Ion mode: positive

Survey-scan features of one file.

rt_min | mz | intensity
17.97 | 385.823 | 6.5e1
17.97 | 138.996 | 1.7e1
17.97 | 109.020 | 1.3e1
17.97 | 488.753 | 1.2e1
17.98 | 414.735 | 5.6e1
17.98 | 306.878 | 2.1e1
17.98 | 129.954 | 1.6e1
17.99 | 117.932 | 2.8e1
17.99 | 235.953 | 1.7e1
17.99 | 385.815 | 7.1e1
17.99 | 185.959 | 4.8e1
17.99 | 236.941 | 3.5e1
17.99 | 134.472 | 1.9e1
17.99 | 144.930 | 1.6e1
18.00 | 148.471 | 1.3e1
18.01 | 455.767 | 3.4e1
18.02 | 171.991 | 5.4e1
18.02 | 136.457 | 1.8e1
18.03 | 165.443 | 4.6e1
18.03 | 386.828 | 4.5e1
18.03 | 133.972 | 2.4e1
18.03 | 654.622 | 1.6e1
18.03 | 125.966 | 1.1e1
18.04 | 426.831 | 1.9e1
18.04 | 195.918 | 1.6e1
18.04 | 284.356 | 1.3e1
18.05 | 338.836 | 6.4e1
18.05 | 415.753 | 2.4e1
18.05 | 133.968 | 2.0e1
18.05 | 172.955 | 1.5e1
18.05 | 332.870 | 1.4e1
18.05 | 305.872 | 4.5e1
18.05 | 185.957 | 3.6e1
18.05 | 241.877 | 2.6e1
18.05 | 103.953 | 1.2e1
18.05 | 488.704 | 1.0e1
18.06 | 145.932 | 3.6e1
18.06 | 223.910 | 2.5e1
18.07 | 125.470 | 2.2e1
18.07 | 318.797 | 1.2e1
18.08 | 287.886 | 6.4e1
18.08 | 165.447 | 4.3e1
18.08 | 146.978 | 1.9e1
18.09 | 414.742 | 5.7e1
18.09 | 410.773 | 3.1e1
18.09 | 140.952 | 2.5e1
18.09 | 176.973 | 1.5e1
18.10 | 293.844 | 5.5e1
18.10 | 131.932 | 1.4e1
18.10 | 103.958 | 1.1e1
18.10 | 220.874 | 1.0e1
18.10 | 142.960 | 6.4e1
18.10 | 115.965 | 4.1e1
18.10 | 126.963 | 2.1e1
18.12 | 156.962 | 2.1e1
18.12 | 124.959 | 1.6e1
18.13 | 291.855 | 1.9e1
18.13 | 247.858 | 1.7e1
18.13 | 306.876 | 1.4e1
18.13 | 285.890 | 1.1e1
18.14 | 137.967 | 1.1e1
18.15 | 144.977 | 1.5e1
18.15 | 603.593 | 1.3e1
18.16 | 112.012 | 2.2e1
18.16 | 310.849 | 3.9e1
18.16 | 100.507 | 1.6e1
18.17 | 455.757 | 1.9e1
18.18 | 139.961 | 5.0e1
18.18 | 218.864 | 1.0e1
18.21 | 117.933 | 2.5e1
18.21 | 303.876 | 2.2e1
18.21 | 149.949 | 2.0e1
18.21 | 153.939 | 1.1e1
18.23 | 293.841 | 3.5e1
18.23 | 363.785 | 2.4e1
18.24 | 140.964 | 1.5e1
18.25 | 182.974 | 6.4e1
18.25 | 236.936 | 1.5e1
18.26 | 125.963 | 1.1e1
18.27 | 287.882 | 2.7e1
18.27 | 300.889 | 1.1e1
18.27 | 363.795 | 1.9e1
18.29 | 193.918 | 5.6e1
18.30 | 111.019 | 2.2e1
18.30 | 184.979 | 1.1e1
18.31 | 114.961 | 4.3e1
18.32 | 338.843 | 4.1e1
18.32 | 145.930 | 3.9e1
18.32 | 408.783 | 2.5e1
18.34 | 112.956 | 2.8e1
18.37 | 184.983 | 1.3e1
18.38 | 100.928 | 1.2e1
18.40 | 145.930 | 3.8e1
18.40 | 100.505 | 1.1e1
18.41 | 303.875 | 1.3e1
18.42 | 275.885 | 2.1e1
18.43 | 310.853 | 1.7e1
18.45 | 117.934 | 3.9e1
18.46 | 138.975 | 1.0e1
18.47 | 139.964 | 3.6e1
